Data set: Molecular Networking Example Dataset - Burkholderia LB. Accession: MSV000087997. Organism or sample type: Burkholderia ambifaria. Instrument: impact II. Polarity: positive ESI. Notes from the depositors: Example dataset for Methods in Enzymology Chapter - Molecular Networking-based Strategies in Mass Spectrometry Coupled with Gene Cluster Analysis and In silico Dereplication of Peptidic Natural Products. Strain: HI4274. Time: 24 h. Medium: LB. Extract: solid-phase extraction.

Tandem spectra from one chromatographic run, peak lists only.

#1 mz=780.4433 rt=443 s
70.0645 12
183.1484 5
229.1527 29
245.1122 100
326.2052 13
373.1716 4
780.4421 52

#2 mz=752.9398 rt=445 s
70.0644 4
211.1441 2
263.1383 24
360.1912 100
459.2594 4

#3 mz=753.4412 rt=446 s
70.0644 4
211.1438 2
229.1540 2
263.1383 25
360.1907 100
459.2592 4

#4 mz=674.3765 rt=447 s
70.0650 17
116.0699 15
136.0749 12
183.1480 17
211.1434 19
229.1536 11
233.1278 12
245.1275 8
261.1226 15
337.2232 6
615.3578 5
674.3762 100

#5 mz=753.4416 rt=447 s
70.0646 6
211.1435 2
229.1545 2
263.1385 27
308.1964 2
360.1913 100
459.2604 4

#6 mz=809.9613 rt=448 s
70.0644 5
200.1391 4
229.1547 3
245.1129 10
263.1386 20
308.1962 2
360.1915 100
459.2593 3
807.9481 3
809.9618 17

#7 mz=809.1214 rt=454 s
70.0648 13
101.0706 5
197.1282 6
211.1431 4
215.1380 10
230.1129 6
245.1124 100
296.1954 5
360.1919 20
455.2637 6
566.3314 10
583.3217 12
799.4694 7
807.4471 12
809.1229 58

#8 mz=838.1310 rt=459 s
70.0645 8
101.0705 4
148.0611 2
197.1281 3
229.1543 8
245.1129 100
296.1968 3
342.1804 6
425.2530 2
453.2458 7
455.2624 6
472.2937 2
583.3235 11
653.3615 11
827.4323 5
838.1341 52

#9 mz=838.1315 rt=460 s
70.0644 8
86.0962 4
120.0801 3
169.1325 2
197.1275 3
226.1176 4
229.1538 11
245.1126 100
296.1965 4
342.1796 7
344.1824 3
453.2467 8
455.2660 7
472.2908 3
583.3234 10
653.3610 12
827.4316 6
838.1335 58

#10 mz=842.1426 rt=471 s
70.0645 9
101.0717 5
199.1069 9
227.1023 20
296.1956 7
344.1812 75
380.7217 2
455.2633 7
472.2922 4
566.3290 12
583.3243 17
799.4689 9
836.1401 4
842.1456 100

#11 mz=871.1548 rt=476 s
70.0648 7
199.1075 8
227.1024 25
229.1166 6
245.1160 5
296.1969 5
344.1809 100
453.2474 11
472.2905 5
583.3250 17
638.3521 5
653.3614 19
843.4885 7
871.1564 99

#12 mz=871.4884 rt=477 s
70.0643 7
199.1075 10
227.1022 27
229.1167 7
245.1123 6
296.1963 5
340.1616 11
344.1814 100
453.2455 10
583.3244 17
653.3635 17
843.4838 7

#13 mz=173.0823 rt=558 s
103.0536 3
117.0686 5
130.0644 16
144.0800 81
173.0823 100

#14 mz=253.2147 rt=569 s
118.0646 2
144.0802 17
173.0829 100
174.0903 3
184.0753 24
186.0910 10
198.0910 18
200.1067 3
212.1064 6

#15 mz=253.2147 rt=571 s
144.0804 18
173.0827 100
184.0751 25
186.0904 12
198.0907 19
212.1066 6

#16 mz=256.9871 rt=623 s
104.0481 7
133.0518 11
144.0797 16
150.0103 12
166.0044 26
173.0828 100
176.0124 24
184.0749 20
186.0910 12
198.0904 17
211.9895 9

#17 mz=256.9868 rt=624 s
104.0485 7
133.0513 17
144.0795 16
150.0098 16
166.0049 39
173.0828 100
176.0124 26
184.0748 22
186.0905 10
196.0160 16
211.9879 14

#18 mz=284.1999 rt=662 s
118.0648 1
130.0649 2
144.0806 8
145.0868 2
173.0838 44
174.0877 11
184.0756 11
186.0912 10
187.0977 4
198.0912 9
200.1066 4
212.1070 3
284.2019 100

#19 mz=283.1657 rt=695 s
173.0831 100
186.0912 28
237.1151 8
283.1669 37

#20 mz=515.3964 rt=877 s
85.1008 5
112.0277 32
231.1432 44
295.1936 20
350.2573 100
515.3965 43

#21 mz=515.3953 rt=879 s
71.0850 2
85.1007 5
112.0275 26
131.0012 11
185.1226 2
231.1421 35
295.1937 20
313.2038 12
350.2570 100
359.2622 2
387.2424 18
515.3942 35

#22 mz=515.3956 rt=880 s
71.0851 3
95.0850 6
112.0275 28
131.0011 15
223.0484 21
231.1424 41
295.1937 21
313.2048 14
331.2150 6
350.2570 100
387.2418 20
515.3949 33

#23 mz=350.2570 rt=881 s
95.0848 8
112.0277 19
131.0009 38
231.1424 13
295.1949 30
313.2056 20
350.2567 100
